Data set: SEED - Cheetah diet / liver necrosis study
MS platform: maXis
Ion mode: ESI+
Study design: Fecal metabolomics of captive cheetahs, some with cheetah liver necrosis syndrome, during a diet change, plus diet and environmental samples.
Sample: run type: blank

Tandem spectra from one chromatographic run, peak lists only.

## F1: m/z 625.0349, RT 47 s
331.9529 / 1; 393.9727 / 2; 413.9734 / 1; 415.9720 / 2; 455.9893 / 2; 475.9948 / 2; 477.9898 / 4; 540.0065 / 11; 541.0090 / 1; 558.0157 / 4; 622.0286 / 100; 623.0309 / 18.

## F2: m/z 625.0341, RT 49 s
331.9539 / 1; 393.9711 / 2; 413.9772 / 2; 415.9720 / 1; 455.9876 / 2; 475.9929 / 3; 477.9899 / 4; 540.0057 / 12; 541.0096 / 2; 558.0173 / 4; 622.0284 / 100; 623.0318 / 18.

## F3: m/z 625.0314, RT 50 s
331.9569 / 1; 351.9601 / 1; 393.9709 / 3; 413.9774 / 1; 415.9737 / 2; 455.9902 / 2; 475.9971 / 3; 477.9901 / 4; 540.0065 / 12; 541.0106 / 2; 558.0164 / 4; 622.0288 / 100; 623.0318 / 18.

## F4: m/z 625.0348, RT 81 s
331.9530 / 2; 351.9596 / 1; 393.9699 / 3; 413.9755 / 2; 415.9715 / 2; 455.9882 / 3; 475.9923 / 3; 477.9896 / 5; 540.0057 / 12; 541.0095 / 2; 558.0190 / 4; 622.0291 / 100; 623.0320 / 17.

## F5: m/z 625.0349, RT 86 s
393.9717 / 2; 413.9768 / 2; 415.9732 / 1; 455.9910 / 2; 475.9941 / 2; 477.9899 / 4; 540.0060 / 11; 541.0056 / 1; 558.0161 / 4; 622.0289 / 100; 623.0324 / 17.

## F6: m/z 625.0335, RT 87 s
331.9551 / 1; 393.9708 / 3; 413.9771 / 1; 415.9719 / 1; 455.9872 / 2; 475.9935 / 3; 477.9899 / 4; 540.0062 / 12; 541.0093 / 2; 558.0176 / 4; 622.0291 / 100; 623.0313 / 18.

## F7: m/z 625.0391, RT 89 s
331.9546 / 1; 351.9604 / 1; 393.9712 / 3; 413.9780 / 2; 415.9720 / 2; 455.9877 / 3; 475.9938 / 2; 477.9896 / 5; 540.0067 / 12; 541.0100 / 2; 558.0161 / 4; 622.0292 / 100; 623.0323 / 18.

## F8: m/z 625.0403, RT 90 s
331.9545 / 1; 351.9617 / 1; 393.9708 / 3; 413.9787 / 2; 415.9731 / 2; 455.9864 / 3; 475.9929 / 3; 477.9901 / 5; 540.0066 / 12; 541.0079 / 2; 558.0165 / 4; 622.0292 / 100; 623.0320 / 17.

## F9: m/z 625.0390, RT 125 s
331.9558 / 1; 393.9722 / 3; 413.9781 / 1; 415.9739 / 2; 455.9866 / 2; 475.9955 / 2; 477.9909 / 4; 540.0053 / 12; 541.0104 / 1; 558.0173 / 4; 622.0290 / 100; 623.0325 / 17.

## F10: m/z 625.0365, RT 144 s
289.9444 / 1; 331.9515 / 1; 351.9589 / 1; 393.9716 / 3; 413.9763 / 2; 415.9729 / 1; 455.9878 / 2; 457.9822 / 1; 475.9937 / 2; 477.9904 / 5; 540.0061 / 12; 541.0094 / 2; 558.0173 / 4; 622.0290 / 100; 623.0307 / 15.

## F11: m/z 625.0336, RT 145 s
331.9543 / 1; 351.9604 / 1; 393.9719 / 2; 413.9779 / 1; 415.9738 / 2; 455.9875 / 2; 475.9934 / 2; 477.9883 / 4; 540.0065 / 12; 541.0097 / 1; 558.0156 / 4; 622.0289 / 100; 623.0323 / 16.

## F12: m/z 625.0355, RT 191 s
331.9523 / 1; 393.9713 / 2; 413.9768 / 1; 415.9732 / 2; 455.9879 / 2; 475.9939 / 2; 477.9879 / 4; 540.0071 / 11; 541.0110 / 2; 558.0161 / 3; 622.0290 / 100; 623.0317 / 17.

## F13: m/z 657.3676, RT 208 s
622.0292 / 6; 657.3698 / 100.

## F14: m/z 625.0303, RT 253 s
393.9707 / 2; 413.9763 / 1; 415.9737 / 1; 455.9840 / 2; 475.9937 / 2; 477.9885 / 4; 540.0060 / 11; 541.0086 / 1; 558.0157 / 3; 622.0288 / 100; 623.0321 / 18.

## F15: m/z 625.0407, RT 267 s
331.9537 / 1; 393.9711 / 2; 413.9796 / 2; 415.9727 / 1; 455.9877 / 2; 475.9951 / 2; 477.9898 / 4; 540.0062 / 10; 541.0071 / 2; 558.0181 / 3; 622.0288 / 100; 623.0316 / 17.

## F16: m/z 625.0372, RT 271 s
393.9714 / 3; 413.9754 / 1; 415.9760 / 2; 455.9872 / 2; 475.9978 / 3; 477.9883 / 4; 540.0060 / 12; 541.0079 / 1; 558.0168 / 3; 622.0289 / 100; 623.0315 / 18.

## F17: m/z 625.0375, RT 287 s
331.9544 / 2; 351.9605 / 1; 393.9724 / 3; 413.9767 / 2; 415.9737 / 1; 455.9866 / 2; 475.9933 / 2; 477.9887 / 5; 540.0059 / 11; 541.0098 / 2; 558.0179 / 4; 622.0289 / 100; 623.0305 / 17.

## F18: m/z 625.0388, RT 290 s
331.9543 / 2; 351.9614 / 1; 393.9695 / 2; 413.9773 / 2; 415.9720 / 1; 455.9890 / 2; 475.9929 / 2; 477.9899 / 5; 540.0050 / 13; 541.0082 / 2; 558.0179 / 3; 622.0291 / 100; 623.0320 / 18.

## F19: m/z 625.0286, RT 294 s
331.9538 / 1; 351.9626 / 1; 393.9712 / 3; 413.9788 / 1; 415.9728 / 2; 455.9875 / 3; 475.9949 / 2; 477.9901 / 5; 540.0062 / 12; 541.0114 / 2; 558.0173 / 4; 622.0289 / 100; 623.0322 / 18.

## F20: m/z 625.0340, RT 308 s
331.9530 / 1; 393.9714 / 2; 413.9762 / 1; 415.9731 / 1; 455.9893 / 2; 475.9937 / 3; 477.9905 / 5; 540.0062 / 12; 541.0112 / 2; 558.0175 / 4; 622.0289 / 100; 623.0325 / 18.

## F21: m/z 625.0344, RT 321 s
331.9539 / 2; 393.9727 / 3; 413.9792 / 1; 415.9697 / 2; 455.9891 / 2; 475.9951 / 2; 477.9897 / 5; 540.0071 / 12; 541.0103 / 1; 558.0178 / 4; 622.0287 / 100; 623.0311 / 18.

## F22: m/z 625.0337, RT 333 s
331.9542 / 1; 351.9612 / 1; 393.9695 / 2; 413.9784 / 1; 415.9732 / 2; 455.9873 / 2; 475.9945 / 2; 477.9905 / 4; 540.0062 / 11; 541.0111 / 2; 558.0192 / 4; 622.0287 / 100; 623.0316 / 19.

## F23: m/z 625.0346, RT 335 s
351.9620 / 1; 393.9701 / 3; 415.9745 / 2; 455.9888 / 2; 475.9965 / 2; 477.9891 / 4; 540.0069 / 11; 541.0110 / 1; 558.0158 / 3; 622.0288 / 100; 623.0320 / 18.

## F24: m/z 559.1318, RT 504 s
73.0473 / 1; 223.0635 / 7; 224.0624 / 3; 225.0449 / 5; 225.0598 / 6; 226.0626 / 1; 227.0369 / 2; 267.0003 / 2; 268.9859 / 1; 269.0083 / 2; 281.0489 / 2; 282.0553 / 2; 283.0527 / 3; 285.0114 / 4; 287.0123 / 4; 299.0627 / 1; 300.0613 / 5; 301.0611 / 5; 301.2146 / 1; 355.0696 / 2; 356.0711 / 5; 357.0716 / 12; 358.0592 / 2; 359.0672 / 1; 373.1031 / 3; 417.0408 / 1; 559.1309 / 100.

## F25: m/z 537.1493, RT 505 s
73.0476 / 16; 91.0586 / 6; 149.0444 / 7; 207.0316 / 11; 223.0642 / 63; 224.0638 / 12; 225.0430 / 33; 226.0427 / 8; 227.0402 / 5; 266.9997 / 34; 281.0507 / 24; 285.0095 / 56; 286.0073 / 9; 287.0040 / 9; 297.0879 / 8; 299.0618 / 48; 300.0630 / 18; 301.0577 / 10; 303.0209 / 5; 341.0189 / 4; 355.0695 / 100; 356.0693 / 32; 357.0663 / 23; 358.0730 / 5; 359.0296 / 5; 363.1743 / 6; 371.1018 / 17; 372.1045 / 5.

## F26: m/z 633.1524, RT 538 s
223.0651 / 6; 224.0656 / 2; 225.0592 / 6; 226.0429 / 2; 227.0393 / 2; 267.9971 / 2; 268.9999 / 2; 281.0531 / 2; 283.0483 / 2; 285.0098 / 4; 286.0119 / 4; 287.0063 / 5; 299.0652 / 2; 300.0622 / 2; 301.0583 / 4; 309.2742 / 2; 341.0184 / 2; 355.0684 / 10; 356.0724 / 7; 357.0668 / 17; 358.0700 / 4; 359.0315 / 2; 359.0589 / 2; 361.0300 / 2; 373.0992 / 4; 374.0929 / 1; 431.0845 / 3; 633.1487 / 100.

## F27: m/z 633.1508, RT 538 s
73.0462 / 2; 223.0633 / 7; 224.0651 / 5; 225.0592 / 4; 227.0438 / 2; 266.9976 / 2; 268.0027 / 2; 268.9970 / 3; 281.0511 / 3; 283.0472 / 2; 285.0095 / 4; 286.0075 / 3; 287.0079 / 3; 299.0617 / 4; 300.0649 / 3; 301.0601 / 5; 302.0644 / 1; 343.0194 / 2; 355.0710 / 9; 356.0703 / 6; 357.0682 / 14; 358.0702 / 4; 359.0254 / 2; 361.0288 / 3; 371.1010 / 2; 373.0963 / 4; 431.0871 / 2; 633.1497 / 100.

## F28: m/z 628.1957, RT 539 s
73.0476 / 9; 149.0442 / 7; 167.0570 / 8; 207.0309 / 5; 223.0632 / 48; 224.0637 / 11; 225.0428 / 19; 266.9999 / 15; 268.9908 / 4; 281.0515 / 22; 285.0096 / 32; 286.0093 / 9; 287.0054 / 4; 297.0813 / 10; 299.0620 / 40; 300.0642 / 10; 301.0583 / 6; 341.0182 / 11; 355.0702 / 100; 356.0705 / 36; 357.0681 / 24; 358.0673 / 4; 359.0287 / 20; 360.0247 / 6; 371.1023 / 22; 372.1012 / 7; 429.0881 / 10; 431.0859 / 4.

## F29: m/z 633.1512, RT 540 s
223.0641 / 8; 224.0639 / 5; 225.0572 / 4; 226.0450 / 2; 227.0417 / 2; 267.0009 / 3; 281.0500 / 2; 282.0530 / 2; 285.0102 / 4; 286.0128 / 2; 287.0058 / 5; 299.0607 / 5; 300.0623 / 4; 301.0596 / 4; 341.0262 / 2; 343.0172 / 2; 355.0696 / 9; 356.0725 / 8; 357.0671 / 20; 358.0717 / 6; 359.0240 / 2; 359.0672 / 2; 360.0268 / 2; 361.0302 / 5; 362.0258 / 2; 373.0975 / 3; 429.0916 / 2; 633.1493 / 100.

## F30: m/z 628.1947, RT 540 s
73.0478 / 7; 149.0455 / 7; 167.0558 / 6; 207.0325 / 6; 223.0629 / 51; 224.0639 / 10; 225.0445 / 12; 266.9985 / 12; 281.0513 / 16; 285.0096 / 29; 286.0108 / 10; 287.0062 / 7; 297.0822 / 7; 299.0619 / 38; 300.0626 / 12; 301.0607 / 6; 341.0175 / 14; 342.0245 / 7; 355.0691 / 100; 356.0696 / 33; 357.0718 / 22; 358.0688 / 6; 359.0299 / 18; 360.0325 / 7; 371.0987 / 18; 372.1023 / 8; 373.0860 / 5; 429.0870 / 8.

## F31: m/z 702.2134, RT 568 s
73.0467 / 10; 149.0458 / 12; 167.0558 / 6; 223.0633 / 45; 224.0655 / 11; 225.0444 / 20; 266.9988 / 10; 281.0506 / 22; 285.0099 / 25; 286.0094 / 8; 297.0830 / 12; 299.0618 / 51; 300.0650 / 10; 301.0576 / 6; 341.0171 / 23; 342.0168 / 6; 355.0701 / 100; 356.0713 / 41; 357.0703 / 21; 359.0294 / 39; 360.0298 / 10; 361.0296 / 7; 371.1021 / 28; 372.1024 / 12; 373.0972 / 7; 429.0874 / 28; 430.0888 / 9; 445.1158 / 9.

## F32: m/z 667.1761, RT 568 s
73.0473 / 12; 147.0658 / 16; 149.0456 / 30; 167.0573 / 12; 207.0307 / 9; 221.0847 / 21; 222.0841 / 6; 225.0434 / 30; 239.0955 / 25; 240.0963 / 6; 267.0013 / 16; 281.0519 / 11; 285.0092 / 20; 299.0617 / 17; 311.2947 / 20; 341.0175 / 70; 342.0196 / 13; 343.0091 / 10; 355.0685 / 38; 356.0687 / 14; 357.0612 / 6; 359.0282 / 100; 360.0283 / 33; 361.0281 / 20; 362.0230 / 7; 418.9958 / 8; 429.0884 / 33; 430.0899 / 10.

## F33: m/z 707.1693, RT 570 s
73.0469 / 1; 149.0448 / 1; 223.0640 / 5; 224.0633 / 2; 225.0569 / 3; 266.9980 / 2; 268.0034 / 1; 281.0497 / 2; 283.0504 / 2; 285.0072 / 3; 286.0092 / 2; 299.0646 / 5; 300.0643 / 4; 301.0574 / 4; 341.0195 / 2; 343.0208 / 2; 355.0711 / 7; 356.0726 / 7; 357.0687 / 10; 358.0715 / 4; 359.0298 / 3; 360.0277 / 3; 361.0289 / 4; 373.1017 / 2; 430.0886 / 2; 431.0865 / 2; 432.0893 / 1; 707.1696 / 100.

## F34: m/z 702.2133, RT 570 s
73.0473 / 9; 91.0572 / 8; 147.0663 / 7; 149.0462 / 13; 167.0553 / 12; 223.0628 / 55; 224.0649 / 10; 225.0459 / 12; 266.9980 / 12; 281.0498 / 18; 282.0521 / 9; 285.0116 / 37; 286.0081 / 9; 297.0828 / 14; 299.0630 / 45; 300.0623 / 10; 341.0181 / 17; 342.0170 / 7; 355.0700 / 100; 356.0711 / 38; 357.0648 / 25; 359.0282 / 38; 360.0292 / 9; 361.0244 / 11; 371.1026 / 38; 372.1058 / 8; 429.0854 / 24; 430.0903 / 14.

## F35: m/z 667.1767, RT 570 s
147.0658 / 13; 149.0457 / 28; 167.0560 / 19; 184.8872 / 5; 225.0405 / 12; 226.0416 / 5; 239.0935 / 20; 268.9917 / 6; 281.0500 / 12; 283.2587 / 7; 284.8134 / 7; 285.0045 / 10; 286.0121 / 6; 299.0620 / 18; 309.2811 / 6; 311.2937 / 45; 312.2960 / 15; 341.0178 / 42; 342.0224 / 12; 343.0184 / 6; 355.0687 / 30; 357.0779 / 6; 359.0295 / 100; 360.0308 / 25; 361.0341 / 6; 400.9851 / 6; 429.0901 / 18; 430.0946 / 12.

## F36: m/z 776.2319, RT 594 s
73.0471 / 6; 149.0453 / 9; 167.0552 / 5; 223.0631 / 36; 225.0437 / 10; 267.0005 / 8; 281.0505 / 19; 282.0522 / 7; 285.0093 / 20; 286.0117 / 6; 297.0824 / 9; 299.0625 / 42; 300.0637 / 10; 301.0592 / 5; 341.0182 / 25; 355.0704 / 100; 356.0711 / 39; 357.0661 / 20; 359.0250 / 33; 360.0279 / 9; 371.1040 / 39; 372.0976 / 7; 373.0975 / 9; 415.0379 / 8; 429.0892 / 19; 430.0911 / 6; 431.0909 / 8; 445.1171 / 11.

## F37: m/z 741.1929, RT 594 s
73.0477 / 13; 91.0561 / 7; 147.0649 / 17; 148.0633 / 6; 149.0439 / 28; 167.0550 / 22; 207.0327 / 6; 221.0847 / 17; 225.0423 / 18; 239.0960 / 21; 281.0506 / 59; 282.0534 / 14; 285.0101 / 10; 299.0614 / 100; 300.0619 / 25; 301.0619 / 11; 326.9646 / 6; 341.0176 / 18; 342.0130 / 12; 343.0125 / 8; 344.9782 / 15; 355.0666 / 19; 359.0276 / 39; 360.0279 / 13; 415.0363 / 29; 416.0354 / 13; 417.0315 / 7; 429.0863 / 12.

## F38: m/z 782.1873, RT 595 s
149.0446 / 2; 223.0659 / 3; 225.0547 / 3; 266.9960 / 2; 281.0507 / 3; 282.0571 / 3; 283.0501 / 2; 285.0134 / 3; 287.0088 / 4; 297.0846 / 2; 299.0620 / 4; 300.0634 / 3; 301.0570 / 4; 302.0612 / 2; 355.0716 / 8; 356.0692 / 7; 357.0696 / 8; 358.0684 / 6; 359.0324 / 4; 360.0289 / 2; 361.0267 / 4; 362.0249 / 2; 371.0966 / 2; 372.1060 / 4; 373.0982 / 4; 374.1002 / 2; 431.0869 / 2; 782.1894 / 100.

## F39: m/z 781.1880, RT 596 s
149.0457 / 3; 223.0626 / 8; 224.0663 / 3; 225.0582 / 3; 281.0513 / 4; 283.0460 / 3; 285.0090 / 5; 286.0108 / 3; 287.0090 / 3; 299.0635 / 8; 300.0624 / 6; 301.0592 / 5; 341.0167 / 3; 355.0688 / 18; 356.0715 / 12; 357.0679 / 19; 358.0670 / 6; 359.0290 / 7; 360.0291 / 4; 361.0296 / 7; 362.0291 / 3; 371.1020 / 4; 373.1005 / 6; 429.0841 / 3; 430.0889 / 3; 431.0895 / 6; 447.1172 / 3; 781.1885 / 100.

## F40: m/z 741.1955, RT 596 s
73.0472 / 8; 147.0659 / 16; 149.0452 / 34; 167.0549 / 26; 221.0846 / 21; 225.0419 / 21; 239.0950 / 32; 281.0511 / 51; 282.0524 / 15; 283.0466 / 7; 285.0088 / 11; 299.0621 / 100; 300.0616 / 28; 301.0591 / 13; 326.9644 / 10; 341.0179 / 27; 342.0174 / 10; 344.9745 / 13; 355.0681 / 26; 356.0723 / 7; 359.0284 / 46; 360.0319 / 15; 361.0280 / 12; 415.0375 / 29; 416.0399 / 12; 417.0353 / 8; 429.0867 / 14; 503.1048 / 7.

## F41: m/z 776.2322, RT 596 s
73.0472 / 5; 149.0455 / 8; 167.0560 / 6; 223.0641 / 28; 225.0442 / 10; 266.9987 / 8; 281.0503 / 14; 285.0098 / 19; 297.0818 / 8; 299.0625 / 41; 300.0641 / 7; 301.0583 / 7; 341.0198 / 13; 342.0205 / 5; 355.0710 / 100; 356.0708 / 28; 357.0675 / 20; 358.0667 / 5; 359.0289 / 31; 360.0277 / 15; 361.0266 / 7; 371.1024 / 27; 372.1018 / 11; 373.0982 / 8; 429.0876 / 20; 430.0904 / 9; 445.1217 / 9; 446.1191 / 6.

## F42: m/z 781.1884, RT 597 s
73.0483 / 3; 223.0625 / 9; 225.0605 / 7; 267.0010 / 3; 281.0531 / 5; 283.0474 / 4; 285.0091 / 7; 287.0066 / 3; 297.0810 / 3; 299.0648 / 11; 301.0597 / 7; 341.0221 / 4; 343.0149 / 4; 355.0699 / 18; 356.0695 / 13; 357.0672 / 20; 358.0696 / 5; 359.0310 / 7; 360.0274 / 6; 361.0220 / 4; 371.0996 / 4; 372.1017 / 3; 373.0995 / 7; 374.0945 / 3; 429.0855 / 3; 430.0899 / 4; 431.0847 / 5; 781.1868 / 100.

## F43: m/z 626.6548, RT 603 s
190.9018 / 5; 223.0694 / 3; 245.9427 / 4; 287.9447 / 3; 299.0647 / 7; 332.9487 / 4; 333.9543 / 4; 351.9626 / 5; 355.0710 / 7; 371.1024 / 5; 393.9747 / 8; 394.9716 / 5; 457.9897 / 5; 458.9914 / 4; 475.9971 / 4; 476.9964 / 7; 477.9891 / 7; 478.9869 / 9; 479.9824 / 5; 541.0084 / 26; 542.0099 / 11; 559.0248 / 7; 560.0173 / 4; 622.0311 / 6; 622.9100 / 3; 623.0297 / 86; 624.0326 / 100; 625.0269 / 10.

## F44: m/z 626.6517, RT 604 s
109.1024 / 3; 125.9913 / 3; 190.9082 / 5; 223.0642 / 3; 281.0482 / 4; 299.0639 / 4; 331.9567 / 9; 353.9621 / 3; 355.0692 / 4; 393.9752 / 4; 394.9706 / 2; 395.9761 / 5; 415.9689 / 3; 456.9867 / 2; 475.9865 / 3; 476.9970 / 4; 477.9933 / 5; 478.9921 / 4; 540.0017 / 6; 541.0134 / 20; 542.0098 / 8; 558.0250 / 3; 559.0190 / 6; 622.0286 / 7; 623.0307 / 100; 623.5279 / 2; 624.0323 / 57; 625.0514 / 7.

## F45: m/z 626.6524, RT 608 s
190.9026 / 7; 223.0654 / 4; 243.9375 / 3; 245.9372 / 3; 274.9344 / 3; 289.9418 / 3; 299.0662 / 3; 331.9583 / 3; 351.9670 / 3; 355.0696 / 3; 359.0259 / 3; 393.9693 / 4; 394.9805 / 3; 415.9715 / 4; 456.9990 / 5; 459.9832 / 3; 471.9511 / 3; 476.9951 / 3; 477.9918 / 7; 478.9952 / 7; 540.0146 / 4; 541.0081 / 15; 542.0081 / 10; 559.0190 / 10; 622.0266 / 5; 623.0354 / 100; 624.0325 / 70; 625.0420 / 14.

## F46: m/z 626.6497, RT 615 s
190.9020 / 7; 284.8174 / 3; 285.0097 / 3; 289.9464 / 4; 290.9352 / 5; 355.0701 / 9; 357.0672 / 3; 455.9836 / 4; 456.9875 / 5; 476.9995 / 4; 477.9983 / 4; 478.9911 / 6; 540.0203 / 4; 541.0093 / 19; 542.0094 / 9; 559.0200 / 6; 560.0144 / 5; 622.0267 / 5; 623.0322 / 100; 623.9741 / 4; 624.0344 / 81; 625.0386 / 16.

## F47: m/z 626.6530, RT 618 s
125.9935 / 4; 190.9033 / 3; 223.0649 / 3; 225.0434 / 3; 243.9364 / 3; 274.9307 / 3; 285.0124 / 2; 331.9524 / 3; 333.9523 / 3; 355.0689 / 6; 356.0750 / 3; 393.9761 / 3; 394.9734 / 6; 415.9792 / 4; 475.9937 / 2; 476.9965 / 4; 477.9916 / 4; 478.9911 / 5; 479.9945 / 3; 539.9971 / 4; 541.0102 / 13; 542.0153 / 12; 559.0191 / 8; 622.0272 / 7; 623.0341 / 100; 623.3916 / 3; 624.0341 / 74; 625.0336 / 9.

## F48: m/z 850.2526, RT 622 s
149.0442 / 6; 167.0569 / 4; 223.0642 / 23; 225.0447 / 6; 266.9999 / 7; 281.0520 / 16; 282.0515 / 5; 285.0096 / 14; 297.0825 / 7; 299.0620 / 25; 300.0635 / 6; 301.0600 / 5; 341.0183 / 11; 355.0701 / 100; 356.0702 / 36; 357.0673 / 15; 358.0688 / 5; 359.0282 / 23; 360.0294 / 11; 361.0285 / 7; 371.1014 / 38; 372.1001 / 13; 373.0959 / 9; 429.0881 / 29; 430.0927 / 7; 431.0858 / 6; 445.1172 / 13; 446.1220 / 5.

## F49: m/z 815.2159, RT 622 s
149.0453 / 23; 167.0572 / 8; 221.0840 / 22; 225.0427 / 16; 239.0946 / 35; 240.0955 / 6; 267.0007 / 9; 281.0516 / 29; 282.0515 / 8; 285.0110 / 19; 287.0002 / 5; 299.0609 / 45; 300.0624 / 17; 301.0615 / 7; 341.0186 / 14; 344.9769 / 6; 355.0703 / 100; 356.0707 / 33; 357.0670 / 14; 359.0296 / 14; 360.0303 / 7; 361.0277 / 5; 400.9834 / 5; 415.0333 / 20; 416.0378 / 6; 417.0357 / 8; 429.0873 / 9; 430.0869 / 5.

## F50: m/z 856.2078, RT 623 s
149.0459 / 7; 223.0640 / 13; 225.0594 / 9; 281.0508 / 6; 285.0125 / 10; 286.0096 / 7; 287.0049 / 6; 299.0614 / 12; 300.0627 / 13; 301.0573 / 9; 341.0189 / 6; 355.0696 / 40; 356.0683 / 38; 357.0673 / 42; 358.0722 / 17; 359.0290 / 14; 359.0601 / 7; 360.0309 / 8; 361.0295 / 10; 371.1012 / 14; 372.1001 / 13; 373.0999 / 21; 374.0984 / 7; 429.0898 / 7; 430.0869 / 10; 431.0893 / 12; 432.0830 / 10; 856.2072 / 100.

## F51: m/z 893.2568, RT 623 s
147.0665 / 5; 149.0453 / 10; 167.0553 / 10; 221.0840 / 8; 223.0642 / 13; 225.0472 / 5; 239.0957 / 10; 266.9975 / 5; 281.0511 / 16; 285.0103 / 12; 297.0793 / 7; 299.0616 / 23; 300.0653 / 5; 341.0182 / 14; 355.0691 / 100; 356.0717 / 31; 357.0696 / 17; 358.0682 / 6; 359.0285 / 26; 360.0304 / 7; 371.0989 / 21; 372.1020 / 8; 373.0867 / 6; 415.0328 / 6; 429.0872 / 26; 430.0883 / 11; 445.1195 / 11; 503.1113 / 6.
